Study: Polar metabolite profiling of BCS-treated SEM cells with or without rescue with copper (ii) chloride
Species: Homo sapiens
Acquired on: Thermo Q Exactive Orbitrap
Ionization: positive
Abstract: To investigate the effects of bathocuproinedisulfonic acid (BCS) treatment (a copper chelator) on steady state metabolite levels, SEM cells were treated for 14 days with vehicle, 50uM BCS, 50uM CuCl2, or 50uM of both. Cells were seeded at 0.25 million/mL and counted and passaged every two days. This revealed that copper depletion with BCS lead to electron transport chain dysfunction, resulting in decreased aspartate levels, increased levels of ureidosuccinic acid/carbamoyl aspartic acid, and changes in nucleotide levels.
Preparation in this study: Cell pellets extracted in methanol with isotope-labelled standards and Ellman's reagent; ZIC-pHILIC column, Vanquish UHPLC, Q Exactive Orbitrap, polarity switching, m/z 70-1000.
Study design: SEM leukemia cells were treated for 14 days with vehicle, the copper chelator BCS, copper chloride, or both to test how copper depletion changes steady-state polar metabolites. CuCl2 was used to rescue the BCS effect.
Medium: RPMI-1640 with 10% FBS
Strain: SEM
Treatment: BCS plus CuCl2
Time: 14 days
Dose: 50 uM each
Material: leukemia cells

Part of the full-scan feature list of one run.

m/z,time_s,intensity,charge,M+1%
339.064,573,2.2e5,-,-
205.086,573,2.2e5,-,-
150.076,573,2.1e5,-,-
149.117,573,2.1e5,-,-
302.097,573,1.9e5,-,-
490.176,573,1.7e5,-,-
237.169,573,1.5e5,-,-
370.003,573,1.3e5,-,-
810.501,573,1.2e5,-,-
213.094,573,1.2e5,-,-
103.058,575,7.6e5,-,-
153.071,575,5.1e5,-,-
89.055,575,3.4e5,-,-
244.165,575,3.2e5,-,-
107.065,575,2.8e5,-,-
147.190,575,2.5e5,-,-
148.938,575,2.4e5,-,-
333.176,575,1.7e5,-,-
210.097,575,1.5e5,-,-
207.998,575,1.2e5,-,-
79.021,575,1.1e5,-,-
339.075,575,9.2e4,-,-
198.053,576,2.4e5,-,-
129.139,576,2.4e5,-,-
75.031,576,1.2e5,-,-
284.032,578,4.6e5,-,-
86.096,578,4.5e5,-,-
421.110,578,4.3e5,-,-
83.060,578,3.2e5,-,-
447.346,578,2.3e5,-,-
71.072,578,2.3e5,-,-
353.095,578,2.2e5,-,-
80.049,578,2.1e5,-,-
120.056,578,1.9e5,-,-
141.091,578,1.5e5,-,-
399.127,579,7.6e5,-,-
353.107,579,5.0e5,-,-
184.139,579,3.0e5,-,-
80.973,579,2.5e5,-,-
366.023,579,2.2e5,-,-
118.065,579,1.1e5,-,-
184.059,581,8.2e5,-,-
339.107,581,6.0e5,-,-
449.087,581,2.7e5,-,-
353.122,581,2.2e5,-,-
86.096,582,7.3e5,-,-
156.042,582,2.2e5,-,-
167.106,582,1.7e5,-,-
166.026,582,1.7e5,-,-
185.291,584,5.5e5,-,-
182.867,584,5.3e5,-,-
378.122,584,4.8e5,-,-
71.073,584,3.5e5,-,-
405.094,584,3.4e5,-,-
480.653,584,2.1e5,-,-
578.225,584,1.9e5,-,-
572.185,585,5.3e5,-,-
162.076,585,5.1e5,-,-
469.656,585,4.1e5,-,-
297.588,585,3.1e5,-,-
371.131,585,3.0e5,-,-
91.783,585,3.0e5,-,-
592.160,585,2.9e5,-,-
304.247,585,1.9e5,-,-
487.072,585,1.9e5,-,-
536.165,585,1.4e5,-,-
367.119,587,7.3e5,-,-
86.096,587,6.5e5,-,-
367.093,587,1.8e5,-,-
184.094,588,6.3e5,-,-
184.089,588,5.0e5,-,-
371.314,588,2.7e5,-,-
176.055,588,2.1e5,-,-
202.978,588,1.6e5,-,-
345.104,588,1.3e5,-,-
220.082,590,6.2e5,-,-
158.165,590,1.9e5,-,-
152.128,590,1.4e5,-,-
192.138,590,1.2e5,-,-
363.186,590,1.2e5,-,-
100.076,590,1.1e5,-,-
871.192,591,2.4e5,-,-
893.175,591,2.4e5,-,-
107.070,591,1.0e5,-,-
691.132,592,7.7e5,1,24
710.112,592,7.4e5,1,36
83.060,592,2.5e5,-,-
116.034,592,2.4e5,-,-
398.080,592,2.3e5,-,-
298.096,592,2.1e5,-,-
92.046,592,2.0e5,-,-
518.256,592,2.0e5,-,-
405.196,592,1.8e5,-,-
309.226,592,1.3e5,-,-
74.024,592,7.6e4,-,-
76.458,594,2.9e5,-,-
120.102,594,9.6e4,-,-
159.113,594,8.6e4,-,-
335.081,594,8.6e4,-,-
263.049,595,5.9e5,-,-
563.119,595,3.0e5,-,-
88.039,595,2.7e5,-,-
193.143,595,2.3e5,-,-
184.100,595,1.9e5,-,-
680.473,595,1.7e5,-,-
748.094,595,1.3e5,-,-
294.115,595,1.2e5,-,-
457.303,595,1.0e5,-,-
212.165,595,9.9e4,-,-
109.101,595,9.8e4,-,-
142.123,595,9.5e4,-,-
413.021,595,8.8e4,-,-
169.122,595,8.2e4,-,-
71.571,595,7.3e4,-,-
376.025,597,6.2e5,-,-
272.999,597,3.4e5,-,-
321.092,597,3.0e5,-,-
430.035,597,3.0e5,-,-
530.055,597,2.9e5,-,-
461.358,597,2.3e5,-,-
187.180,597,2.2e5,-,-
722.506,597,2.1e5,-,-
126.266,597,2.1e5,-,-
178.159,597,1.7e5,-,-
340.988,597,1.6e5,-,-
128.107,597,1.1e5,-,-
147.080,597,9.6e4,-,-
158.118,597,9.0e4,-,-
421.321,597,6.3e4,-,-
716.152,598,4.1e5,1,38
309.078,598,3.3e5,-,-
543.026,598,3.1e5,1,28
203.176,598,2.2e5,-,-
336.139,598,1.7e5,-,-
122.071,598,1.7e5,-,-
442.036,598,1.3e5,-,-
177.033,598,1.2e5,-,-
441.269,598,1.2e5,-,-
118.065,598,1.0e5,-,-
386.162,598,8.6e4,-,-
112.076,598,8.5e4,-,-
203.062,598,8.2e4,-,-
461.206,598,6.6e4,-,-
491.090,600,3.0e5,-,-
478.098,600,2.7e5,-,-
140.011,600,2.6e5,-,-
293.098,600,2.2e5,-,-
378.067,600,1.6e5,-,-
297.134,600,1.2e5,-,-
171.076,600,1.2e5,-,-
281.140,600,1.1e5,-,-
226.159,600,1.1e5,-,-
360.149,600,1.0e5,-,-
296.096,600,1.0e5,-,-
400.242,600,9.6e4,-,-
195.003,601,2.8e5,-,-
448.047,601,2.0e5,-,-
168.011,601,1.2e5,-,-
506.256,601,1.1e5,-,-
218.066,601,1.0e5,-,-
249.108,601,9.9e4,-,-
154.086,601,9.4e4,-,-
252.997,601,7.4e4,-,-
321.053,603,4.6e5,-,-
84.044,603,3.8e5,-,-
150.027,603,2.8e5,-,-
379.106,603,2.4e5,-,-
310.110,603,1.6e5,-,-
90.055,603,1.5e5,-,-
211.169,603,1.4e5,-,-
142.050,603,1.4e5,-,-
290.269,603,1.3e5,-,-
151.112,603,1.1e5,-,-
200.164,603,1.0e5,-,-
393.101,603,9.1e4,-,-
184.105,603,8.3e4,-,-
127.112,603,8.0e4,-,-
115.075,603,7.6e4,-,-
230.139,603,7.0e4,-,-
265.111,604,6.3e5,1,13
102.055,604,4.8e5,-,-
90.091,604,3.1e5,-,-
250.999,604,2.0e5,-,-
188.055,604,1.5e5,-,-
159.157,604,1.2e5,-,-
144.048,604,1.1e5,-,-
399.249,604,1.0e5,-,-
395.994,604,1.0e5,-,-
213.123,604,9.6e4,-,-
396.197,604,8.6e4,-,-
200.128,604,7.3e4,-,-
289.102,604,6.3e4,-,-
245.077,606,3.5e5,-,-
161.129,606,2.3e5,-,-
238.092,606,1.8e5,-,-
489.114,606,1.8e5,-,-
438.220,606,1.6e5,-,-
247.088,606,1.2e5,-,-
280.101,606,1.2e5,-,-
416.091,606,1.2e5,-,-
